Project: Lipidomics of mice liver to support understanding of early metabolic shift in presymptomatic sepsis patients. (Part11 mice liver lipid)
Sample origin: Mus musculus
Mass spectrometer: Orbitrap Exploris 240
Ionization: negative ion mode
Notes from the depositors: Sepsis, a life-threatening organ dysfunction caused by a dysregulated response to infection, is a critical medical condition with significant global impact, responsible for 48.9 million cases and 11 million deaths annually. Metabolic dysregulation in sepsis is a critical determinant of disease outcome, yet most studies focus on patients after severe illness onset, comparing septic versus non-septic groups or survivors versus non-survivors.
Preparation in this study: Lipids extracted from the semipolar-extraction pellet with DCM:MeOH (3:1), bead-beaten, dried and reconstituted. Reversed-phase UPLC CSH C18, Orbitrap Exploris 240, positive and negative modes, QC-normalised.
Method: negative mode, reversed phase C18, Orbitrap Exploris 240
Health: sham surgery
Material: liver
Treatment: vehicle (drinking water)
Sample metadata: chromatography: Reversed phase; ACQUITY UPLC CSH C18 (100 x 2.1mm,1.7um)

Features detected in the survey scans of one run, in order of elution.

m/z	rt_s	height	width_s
787.066	135	2.3e5	4
313.238	135	1.1e5	4
257.819	135	8.9e4	6
653.082	137	1.4e5	3
683.057	137	1.1e5	3
654.083	137	9.7e4	3
228.960	137	1.6e5	9
254.957	137	9.8e4	6
204.974	138	1.4e5	6
215.868	138	1.1e5	6
217.866	138	9.6e4	5
341.049	139	3.5e5	9
255.822	139	1.2e5	6
582.378	139	1.5e5	4
608.986	140	4.8e5	2
591.137	140	4.5e5	4
610.984	140	3.7e5	2
635.001	140	3.6e5	3
590.064	140	3.5e5	2
544.038	140	3.4e5	3
645.072	140	2.9e5	3
619.016	140	2.7e5	3
545.039	140	2.4e5	3
647.990	140	2.3e5	3
621.092	140	2.2e5	3
607.007	140	1.4e5	5
645.992	141	3.5e5	5
201.071	141	2.5e5	5
551.012	141	2.4e5	3
633.000	141	2.3e5	4
594.014	141	2.0e5	3
532.121	141	1.7e5	5
654.807	141	1.3e5	7
378.857	141	1.1e5	9
417.071	141	4.5e5	3
203.074	141	4.1e5	4
343.995	141	2.2e5	4
634.001	141	2.0e5	3
227.497	141	1.2e5	4
446.085	141	1.0e5	5
389.076	142	5.5e5	5
441.207	142	3.4e5	3
294.885	142	2.4e5	57
424.156	142	2.0e5	3
227.493	142	1.8e5	6
421.226	142	1.7e5	6
371.065	142	1.5e5	3
669.110	142	1.2e5	5
296.882	142	1.1e5	7
398.132	143	4.7e5	4
279.233	143	4.3e5	3
380.165	143	3.8e5	3
502.086	143	1.9e5	5
320.886	143	1.3e5	19
316.887	143	1.0e5	8
491.190	143	4.4e5	5
717.105	143	3.4e5	3
450.103	143	2.7e5	3
400.129	143	1.9e5	3
421.138	143	1.8e5	4
444.068	143	1.7e5	4
452.099	143	1.5e5	3
373.045	143	1.2e5	3
568.089	143	9.0e4	3
595.096	145	2.8e5	4
785.092	145	2.1e5	3
787.065	145	1.6e5	3
642.015	145	1.3e5	3
644.013	145	1.1e5	2
249.978	145	1.1e5	4
857.325	145	9.2e4	3
680.057	145	8.4e4	3
670.028	145	1.5e5	3
631.986	145	1.4e5	3
494.325	145	1.1e5	5
659.999	145	9.6e4	3
661.997	145	9.3e4	3
419.180	151	2.0e5	4
205.840	153	2.3e5	30
225.897	153	9.2e4	7
607.059	155	2.1e5	4
568.158	161	1.1e5	4
234.761	162	8.0e4	28
232.764	164	8.6e4	28
204.974	166	1.5e5	30
651.103	167	2.6e5	5
419.180	167	1.8e5	4
221.842	168	2.9e5	28
207.837	168	2.4e5	29
215.868	168	1.7e5	29
217.866	168	1.1e5	26
229.874	168	8.0e4	28
219.845	168	4.0e5	28
254.956	168	1.2e5	30
494.245	168	1.2e5	29
255.822	168	1.1e5	29
306.937	168	8.9e4	30
299.002	169	3.3e5	30
252.997	169	1.3e5	30
228.960	170	1.5e5	30
346.018	170	1.5e5	29
271.007	170	9.1e4	29
341.049	170	3.3e5	32
772.993	173	3.7e5	6
774.990	173	1.7e5	8
768.132	173	1.4e5	6
201.071	174	2.8e5	6
632.816	174	1.2e5	7
498.848	174	1.0e5	8
794.031	174	3.6e5	6
741.135	174	3.3e5	6
778.103	174	1.9e5	5
709.078	174	1.9e5	4
732.022	174	1.8e5	7
418.894	174	1.7e5	5
781.036	174	1.7e5	7
743.052	174	1.6e5	6
779.037	174	1.6e5	4
769.041	174	1.5e5	4
751.044	174	1.4e5	5
767.153	174	1.4e5	4
717.092	174	1.1e5	4
681.156	175	4.7e5	4
769.128	175	4.6e5	7
738.102	175	4.4e5	7
682.156	175	3.8e5	3
240.059	175	3.4e5	4
635.150	175	3.1e5	4
773.991	175	2.8e5	7
783.039	175	2.8e5	5
782.037	175	2.7e5	6
753.044	175	2.7e5	3
740.096	175	2.4e5	7
881.083	175	2.4e5	5
672.148	175	2.3e5	3
768.049	175	2.1e5	5
241.056	175	2.0e5	3
770.038	175	2.0e5	5
689.138	175	1.9e5	5
699.049	175	1.7e5	4
767.051	175	1.7e5	7
225.025	175	1.6e5	4
752.043	175	1.6e5	3
777.037	175	1.3e5	5
305.917	175	1.3e5	7
576.801	175	1.3e5	9
227.497	175	1.0e5	7
227.492	175	9.5e4	5
793.110	176	5.3e5	7
697.127	176	4.8e5	6
769.995	176	3.9e5	7
203.074	176	2.9e5	6
771.038	176	2.0e5	5
804.058	176	1.9e5	5
761.022	176	1.7e5	6
742.052	176	1.6e5	6
741.012	176	1.4e5	5
757.025	176	5.2e5	6
780.034	176	1.8e5	6
715.094	176	1.5e5	3
508.341	176	1.1e5	3
739.174	176	1.1e5	5
817.152	176	9.4e4	5
706.820	177	8.2e4	4
554.869	177	8.1e4	5
991.419	178	1.6e5	2
321.904	178	1.3e5	66
935.358	179	1.3e5	3
711.069	179	1.0e5	3
492.195	180	3.1e5	4
518.143	180	1.7e5	4
502.223	180	1.5e5	4
505.172	180	1.1e5	5
517.276	180	9.0e4	3
522.137	180	8.6e4	3
745.116	180	8.0e4	6
445.275	180	2.4e5	4
523.252	180	8.1e4	5
467.190	181	3.7e5	5
421.227	181	1.9e5	5
255.233	181	1.7e5	4
651.124	181	9.9e4	4
677.424	181	9.6e4	3
713.096	181	9.0e4	4
505.051	181	8.7e4	3
389.212	181	8.1e4	5
703.476	181	8.1e4	5
416.074	182	5.2e5	5
384.161	182	4.7e5	5
374.132	182	3.3e5	5
594.395	182	1.6e5	3
417.207	182	1.6e5	5
426.103	182	1.5e5	4
420.068	182	1.4e5	5
397.138	182	1.3e5	5
476.086	182	1.3e5	5
641.107	182	1.2e5	3
610.390	182	9.6e4	3
417.118	182	9.5e4	5
734.019	184	1.5e5	3
